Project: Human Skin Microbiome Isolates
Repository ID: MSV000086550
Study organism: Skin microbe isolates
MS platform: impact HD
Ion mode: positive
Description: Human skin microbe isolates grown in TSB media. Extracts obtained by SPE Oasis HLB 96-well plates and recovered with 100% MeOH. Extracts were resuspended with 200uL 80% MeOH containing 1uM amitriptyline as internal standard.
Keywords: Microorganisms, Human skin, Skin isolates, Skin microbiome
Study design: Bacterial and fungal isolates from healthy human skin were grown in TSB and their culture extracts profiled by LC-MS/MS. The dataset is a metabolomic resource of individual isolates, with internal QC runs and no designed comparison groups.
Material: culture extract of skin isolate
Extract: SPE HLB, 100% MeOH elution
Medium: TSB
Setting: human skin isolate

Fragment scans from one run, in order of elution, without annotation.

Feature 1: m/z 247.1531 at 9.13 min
66.004: 18
83.034: 80
107.035: 79
124.064: 1000
125.069: 47
148.066: 288
149.073: 14
165.094: 104
189.096: 21

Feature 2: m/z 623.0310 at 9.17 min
90.951: 52
125.969: 81
158.944: 147
200.937: 264
214.954: 106
226.934: 127
240.955: 49
243.929: 56
248.965: 45
287.939: 69
289.931: 66
291.929: 95
316.930: 50
329.947: 63
331.946: 122
333.940: 109
351.951: 88
353.951: 47
371.958: 52
373.961: 79
393.964: 208
413.972: 180
414.965: 48
415.964: 177
416.946: 45
455.981: 148
457.982: 66
475.990: 160
477.987: 362
494.004: 47
540.003: 993
541.002: 99
558.014: 301
620.442: 50
621.425: 45
623.032: 1000

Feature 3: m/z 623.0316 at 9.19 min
90.950: 56
158.945: 126
184.873: 60
200.934: 258
214.950: 102
226.938: 72
240.955: 49
245.923: 46
269.925: 73
287.936: 45
289.928: 95
291.926: 46
292.910: 51
309.948: 44
311.938: 53
331.945: 248
333.943: 56
350.934: 44
351.947: 91
353.951: 52
393.962: 269
395.960: 82
413.971: 88
414.962: 48
415.966: 251
455.983: 318
457.980: 60
475.990: 242
477.986: 453
540.004: 890
541.003: 124
558.015: 320
559.011: 48
619.436: 42
621.424: 58
623.031: 1000

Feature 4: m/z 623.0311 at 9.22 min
90.949: 45
125.969: 43
158.946: 43
184.873: 46
200.935: 163
214.952: 50
245.924: 37
247.918: 46
252.860: 44
287.938: 57
288.923: 49
289.930: 75
290.920: 83
309.942: 45
331.948: 122
333.944: 54
351.956: 80
353.955: 41
373.958: 62
391.964: 43
393.964: 266
395.961: 55
411.977: 41
413.973: 173
415.966: 180
455.982: 237
456.982: 39
457.982: 75
475.991: 260
477.985: 384
540.005: 1000
541.012: 72
558.016: 366
623.031: 920

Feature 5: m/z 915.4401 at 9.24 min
158.944: 27
164.913: 19
174.935: 21
198.961: 37
200.935: 55
214.954: 18
226.938: 100
240.956: 30
243.927: 18
300.919: 17
320.852: 18
324.926: 19
336.923: 31
350.933: 24
376.938: 19
423.181: 167
424.185: 32
497.221: 51
515.235: 82
599.175: 724
600.179: 172
601.178: 44
617.186: 137
618.182: 15
915.442: 1000

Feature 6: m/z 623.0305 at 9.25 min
158.945: 72
200.934: 133
214.951: 83
226.936: 48
243.925: 36
269.923: 51
289.932: 35
290.913: 38
291.930: 40
309.939: 45
331.945: 97
351.956: 45
353.952: 61
373.956: 54
393.964: 194
395.959: 39
413.970: 141
415.966: 131
455.983: 148
457.983: 46
475.989: 173
477.985: 308
478.989: 37
540.004: 1000
541.010: 64
558.014: 301
623.030: 946

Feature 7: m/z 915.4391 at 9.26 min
90.951: 25
104.966: 26
158.944: 72
164.911: 50
172.961: 28
198.956: 66
200.935: 91
216.907: 25
226.936: 178
240.953: 67
243.928: 36
254.967: 22
300.915: 28
350.936: 39
362.917: 35
376.937: 27
420.888: 37
423.183: 212
424.185: 53
430.907: 28
441.192: 31
444.932: 20
446.891: 26
497.224: 108
498.235: 22
515.236: 116
516.232: 56
559.177: 21
599.171: 970
600.173: 266
601.179: 72
617.184: 116
618.184: 47
823.377: 22
897.429: 25
915.440: 1000

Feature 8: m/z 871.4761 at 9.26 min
90.948: 17
158.945: 42
172.959: 25
176.974: 21
194.987: 25
200.937: 67
226.937: 104
240.954: 73
243.219: 34
256.946: 100
274.957: 573
275.961: 28
299.247: 847
300.251: 210
301.254: 16
310.917: 23
324.934: 25
336.917: 48
348.998: 25
378.905: 18
392.921: 25
395.899: 14
401.201: 24
402.201: 20
404.909: 20
461.915: 15
493.258: 32
494.260: 14
555.207: 91
556.212: 25
573.219: 1000
574.220: 237
575.225: 71
739.462: 15
853.466: 14
871.471: 249

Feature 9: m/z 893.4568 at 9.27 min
104.966: 31
111.092: 28
158.942: 98
198.958: 81
200.935: 57
214.954: 43
216.906: 75
226.937: 253
240.954: 90
243.218: 41
278.929: 336
296.941: 151
299.248: 1000
300.253: 179
301.259: 29
336.916: 49
350.931: 45
352.891: 48
402.861: 28
404.904: 31
420.885: 65
423.181: 197
424.187: 46
430.909: 39
441.195: 98
442.200: 53
497.222: 35
515.231: 227
516.236: 76
577.190: 466
578.196: 78
595.198: 856
596.201: 284
597.209: 43
875.443: 52
893.458: 767

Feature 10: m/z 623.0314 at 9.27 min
90.950: 50
125.968: 43
158.943: 51
200.935: 63
216.908: 56
226.937: 76
269.926: 42
289.932: 67
291.927: 53
331.944: 113
333.939: 39
351.953: 76
353.945: 46
373.958: 51
393.965: 232
413.971: 151
415.967: 161
455.983: 196
457.978: 71
475.990: 212
477.984: 350
478.984: 42
540.004: 1000
541.006: 130
558.015: 375
623.030: 928

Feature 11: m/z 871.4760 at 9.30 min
90.951: 31
158.943: 66
172.963: 42
194.986: 35
200.937: 116
216.906: 42
218.906: 29
226.935: 168
230.925: 33
240.955: 111
254.973: 42
256.953: 105
274.959: 533
299.247: 846
300.252: 220
301.253: 32
324.933: 47
326.883: 39
336.919: 79
348.996: 39
352.893: 38
362.916: 30
366.900: 27
376.934: 36
378.914: 28
392.925: 50
401.198: 37
404.909: 37
434.902: 30
475.236: 26
493.245: 39
555.200: 86
573.220: 1000
574.222: 314
575.222: 89
871.475: 279

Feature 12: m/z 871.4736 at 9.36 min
90.952: 35
158.944: 66
176.974: 31
194.988: 46
200.937: 56
216.910: 44
226.937: 67
230.921: 28
240.953: 51
243.218: 52
256.947: 84
274.959: 588
299.248: 863
300.250: 206
301.260: 37
323.086: 28
324.892: 30
348.996: 83
401.202: 63
402.198: 26
475.248: 35
493.247: 61
555.210: 135
573.217: 1000
574.226: 263
575.224: 61
871.479: 318

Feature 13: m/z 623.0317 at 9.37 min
125.968: 59
204.957: 36
245.923: 37
269.926: 46
274.919: 47
287.935: 38
289.933: 86
290.918: 54
291.927: 45
329.949: 39
331.944: 108
333.941: 42
349.956: 33
351.952: 118
352.935: 35
353.948: 57
371.961: 35
373.955: 65
391.968: 44
393.965: 244
395.961: 48
411.975: 34
413.973: 154
415.968: 154
455.983: 192
457.980: 57
475.990: 231
477.986: 404
478.982: 43
493.999: 38
540.004: 1000
541.007: 96
558.015: 366
623.031: 825

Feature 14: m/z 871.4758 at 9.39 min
90.952: 43
194.986: 57
214.955: 49
216.905: 40
226.935: 41
240.954: 73
256.944: 101
274.957: 391
275.960: 55
299.247: 721
300.251: 176
401.206: 49
475.231: 54
493.252: 52
555.206: 98
573.217: 1000
574.216: 243
575.221: 67
871.474: 333

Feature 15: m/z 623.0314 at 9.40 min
125.969: 45
269.924: 44
287.937: 62
289.932: 84
290.916: 48
291.927: 55
309.941: 39
329.950: 44
331.944: 133
333.940: 41
349.957: 33
351.952: 98
352.938: 37
353.949: 40
373.959: 49
391.969: 34
393.964: 273
413.971: 156
415.966: 153
455.983: 224
457.979: 70
475.990: 242
477.986: 410
478.981: 36
540.004: 1000
541.008: 92
558.015: 303
623.032: 792

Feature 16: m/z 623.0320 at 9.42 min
267.929: 39
269.926: 50
287.936: 47
289.932: 78
290.917: 51
291.929: 40
292.912: 36
311.937: 51
329.947: 49
331.945: 158
333.940: 47
349.957: 54
351.952: 84
353.947: 44
373.956: 45
391.968: 48
393.965: 244
395.960: 44
411.975: 35
413.971: 171
415.967: 141
416.956: 37
455.983: 191
457.981: 61
475.989: 243
477.985: 391
478.982: 41
540.004: 1000
541.007: 102
558.014: 363
559.018: 48
623.032: 895

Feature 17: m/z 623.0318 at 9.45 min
125.968: 44
204.958: 37
247.918: 34
269.925: 51
274.920: 43
287.937: 65
289.933: 95
290.916: 56
291.927: 58
292.912: 32
309.942: 37
311.938: 39
329.949: 64
331.945: 157
333.940: 53
351.951: 114
353.947: 59
371.961: 32
373.958: 56
391.968: 34
393.964: 254
395.961: 39
411.976: 37
413.971: 169
415.967: 160
455.983: 218
457.981: 76
475.990: 259
477.986: 396
478.979: 43
540.004: 1000
541.007: 91
558.015: 331
559.019: 37
623.032: 838

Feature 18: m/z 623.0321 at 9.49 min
125.969: 46
245.924: 39
269.924: 53
287.936: 52
289.932: 66
290.916: 47
291.927: 52
329.950: 45
331.944: 139
333.940: 43
351.952: 98
353.949: 41
373.959: 47
393.965: 251
395.959: 43
413.972: 150
415.967: 131
455.983: 231
457.980: 60
475.990: 222
477.985: 414
478.984: 36
540.004: 1000
541.007: 90
558.015: 340
559.016: 36
623.031: 898

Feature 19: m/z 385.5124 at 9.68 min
129.078: 70
130.978: 455
132.954: 60
146.953: 79
148.992: 216
149.927: 73
162.969: 66
164.966: 256
166.968: 202
167.003: 174
175.027: 85
176.992: 272
186.931: 73
191.004: 81
194.999: 104
205.950: 89
207.944: 54
234.965: 58
266.912: 51
273.029: 50
276.038: 63
283.017: 50
288.950: 73
289.932: 50
291.045: 58
301.032: 245
303.028: 95
309.941: 56
319.039: 1000
320.045: 117
321.042: 243
331.937: 51
337.050: 93
339.043: 53
343.090: 71
373.955: 78

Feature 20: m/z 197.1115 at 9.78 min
70.036: 228
70.929: 206
72.051: 94
72.908: 386
88.940: 37
90.920: 141
98.035: 219
98.950: 106
100.049: 70
108.933: 40
110.046: 52
111.960: 128
114.924: 129
116.948: 81
116.963: 86
120.987: 59
124.090: 221
124.996: 149
125.090: 37
126.944: 39
132.936: 1000
134.976: 39
136.998: 48
138.998: 50
141.005: 41
141.120: 48
142.932: 281
148.952: 49
150.948: 944
153.044: 63
154.054: 434
155.955: 260
168.960: 94
169.114: 184
173.967: 128
197.111: 124

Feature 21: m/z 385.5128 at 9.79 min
130.980: 175
146.951: 73
148.993: 141
164.965: 380
167.004: 92
176.988: 79
186.928: 86
190.929: 47
191.005: 161
192.973: 57
194.998: 79
205.953: 67
209.018: 64
211.127: 81
254.915: 47
258.021: 49
283.066: 58
285.008: 49
288.953: 69
291.924: 59
301.029: 174
305.020: 63
306.962: 55
319.039: 1000
321.039: 207
322.040: 61
329.945: 67
337.048: 146
338.053: 67
339.057: 66
340.053: 47
343.083: 46

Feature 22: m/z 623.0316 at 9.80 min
125.969: 41
269.925: 52
287.936: 42
289.932: 74
290.916: 52
291.927: 52
311.938: 39
329.949: 41
331.945: 138
333.940: 45
351.952: 103
352.936: 37
353.948: 51
373.957: 48
391.967: 37
393.964: 252
395.959: 42
413.972: 161
415.967: 148
455.983: 214
457.979: 72
475.990: 242
477.985: 408
540.004: 1000
541.007: 97
558.016: 340
623.031: 873

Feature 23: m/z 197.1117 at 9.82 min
70.036: 191
70.929: 190
72.909: 259
88.942: 62
90.921: 115
98.035: 194
98.950: 126
100.050: 35
100.919: 54
106.984: 65
111.959: 91
114.923: 135
116.962: 48
122.991: 84
124.089: 204
124.996: 209
129.974: 35
130.942: 42
132.936: 1000
134.980: 42
135.000: 43
136.997: 79
141.117: 57
142.933: 255
148.951: 43
150.948: 860
153.047: 92
154.053: 486
155.010: 47
155.059: 48
155.952: 91
168.960: 132
169.114: 138
173.968: 134
180.083: 39
197.113: 108

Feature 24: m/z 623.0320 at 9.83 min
125.969: 43
245.924: 34
269.925: 54
287.937: 47
289.932: 79
290.916: 47
291.928: 43
309.942: 43
311.938: 38
329.949: 45
331.945: 122
333.940: 45
351.952: 98
352.937: 35
353.948: 49
371.961: 34
373.958: 42
391.969: 38
393.964: 249
395.961: 47
413.972: 173
415.966: 141
455.984: 212
457.978: 66
475.990: 250
477.986: 387
478.984: 37
540.004: 1000
541.007: 96
558.015: 327
623.031: 844

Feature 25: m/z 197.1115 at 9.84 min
70.036: 233
70.929: 101
72.051: 37
72.909: 266
88.942: 41
90.921: 147
92.995: 39
98.034: 170
98.950: 143
100.051: 104
106.984: 68
111.960: 149
112.003: 73
114.924: 127
116.963: 58
120.985: 68
124.089: 225
124.996: 127
130.941: 98
132.936: 836
136.998: 50
141.002: 62
141.118: 58
142.933: 205
149.086: 40
150.948: 1000
153.045: 107
154.054: 466
155.011: 37
155.056: 38
155.954: 99
168.962: 83
169.117: 90
173.967: 91
195.096: 36
197.112: 163

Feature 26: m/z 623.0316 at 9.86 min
125.969: 46
269.925: 53
287.936: 49
289.931: 73
290.916: 52
291.928: 46
311.938: 38
329.949: 53
331.945: 123
333.940: 45
351.952: 105
353.947: 53
373.955: 50
393.964: 239
395.959: 37
413.971: 161
415.967: 132
455.983: 218
457.978: 70
475.991: 237
477.986: 371
478.984: 41
540.004: 1000
541.006: 92
558.015: 333
623.031: 904

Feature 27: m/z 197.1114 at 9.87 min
70.036: 240
70.929: 164
72.053: 123
72.908: 247
90.922: 118
98.034: 244
98.950: 108
106.984: 54
109.054: 44
111.959: 82
112.002: 56
114.924: 83
116.962: 94
124.090: 253
124.996: 203
126.055: 47
130.942: 69
132.936: 973
134.938: 55
136.997: 88
137.051: 67
141.118: 82
142.933: 218
147.002: 44
148.948: 88
150.948: 1000
153.046: 110
154.054: 438
155.010: 39
155.955: 218
165.013: 41
168.961: 167
169.116: 132
173.965: 123
180.083: 65
197.112: 214

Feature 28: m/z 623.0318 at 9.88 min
269.924: 56
287.936: 49
289.932: 81
290.917: 45
291.927: 43
309.942: 35
311.938: 37
329.950: 46
331.945: 125
333.940: 42
351.951: 97
352.935: 35
353.949: 57
373.957: 50
391.967: 37
393.964: 256
395.960: 45
413.971: 167
415.967: 143
455.984: 217
457.979: 69
475.990: 255
477.985: 382
478.985: 40
540.004: 1000
541.006: 95
558.015: 313
623.031: 886

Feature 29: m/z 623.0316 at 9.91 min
125.969: 44
269.924: 50
274.921: 34
287.937: 48
289.932: 80
290.917: 41
291.928: 48
309.942: 38
311.936: 42
329.949: 43
331.945: 132
333.941: 41
349.957: 35
351.952: 105
352.936: 34
353.947: 53
373.958: 52
391.969: 40
393.965: 249
395.960: 44
413.971: 164
415.967: 146
455.983: 207
457.980: 71
475.990: 252
477.986: 404
478.981: 38
540.004: 1000
541.008: 89
558.015: 335
623.031: 843

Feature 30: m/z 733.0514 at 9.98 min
98.950: 11
112.969: 23
115.012: 22
130.979: 364
131.984: 23
134.972: 13
148.992: 297
150.986: 16
167.004: 126
168.008: 12
185.010: 12
223.037: 20
348.989: 18
367.010: 13
376.457: 12
376.697: 17
377.010: 533
378.012: 23
379.005: 24
386.014: 166
397.022: 42
602.027: 75
603.026: 21
622.029: 1000
623.032: 135
624.036: 21
641.005: 45
641.506: 17
644.012: 540
645.016: 56
646.016: 15
657.984: 12
678.001: 15
678.977: 11
679.986: 12
697.990: 22

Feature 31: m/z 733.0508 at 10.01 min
98.950: 13
100.965: 22
112.970: 23
115.013: 46
130.979: 374
134.972: 12
148.992: 306
149.995: 19
150.992: 11
167.003: 136
168.009: 14
185.016: 13
223.035: 36
358.002: 13
376.710: 16
377.010: 491
378.010: 19
386.013: 103
397.022: 37
540.003: 19
602.023: 130
603.021: 10
622.029: 1000
623.028: 147
624.032: 22
641.009: 40
641.495: 20
644.010: 672
645.013: 60
659.961: 11
677.984: 15
679.990: 14
697.994: 27
